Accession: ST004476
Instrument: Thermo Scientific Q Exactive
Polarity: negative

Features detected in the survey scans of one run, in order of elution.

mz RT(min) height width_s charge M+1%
118.994 1.06 8.8e4 4 - -
91.030 1.07 5.0e4 4 - -
91.022 1.08 2.8e5 2 - -
697.318 1.08 4.8e4 2 - -
671.107 1.11 1.8e5 4 - -
498.930 1.11 1.5e5 5 - -
207.945 1.11 1.3e5 10 - -
735.119 1.11 1.0e5 3 - -
676.108 1.12 2.0e5 5 - -
526.090 1.12 1.8e5 6 - -
750.126 1.12 1.4e5 4 1 60
600.109 1.12 1.4e5 3 - -
746.168 1.12 1.3e5 3 - -
423.074 1.12 1.2e5 4 - -
434.006 1.12 9.6e4 5 - -
343.170 1.13 4.5e5 5 1 30
672.149 1.13 4.0e5 4 1 46
150.009 1.13 3.5e5 5 - -
607.094 1.13 3.5e5 5 - -
602.088 1.13 3.4e5 5 1 33
445.084 1.13 2.5e5 5 - -
417.046 1.13 2.2e5 3 - -
92.022 1.13 2.2e5 5 - -
595.156 1.13 2.0e5 5 - -
452.072 1.13 2.0e5 6 - -
521.137 1.13 1.9e5 4 - -
698.286 1.13 1.7e5 4 - -
613.112 1.13 1.7e5 3 - -
122.022 1.13 1.7e5 6 - -
249.956 1.13 1.5e5 10 - -
461.291 1.13 1.5e5 5 - -
669.175 1.13 1.4e5 5 - -
451.151 1.13 1.3e5 4 - -
452.089 1.13 1.3e5 5 - -
118.918 1.13 1.3e5 9 - -
437.290 1.13 1.2e5 3 - -
539.093 1.13 1.2e5 3 - -
674.129 1.13 1.2e5 3 - -
420.965 1.13 1.0e5 4 - -
467.244 1.13 8.3e4 2 - -
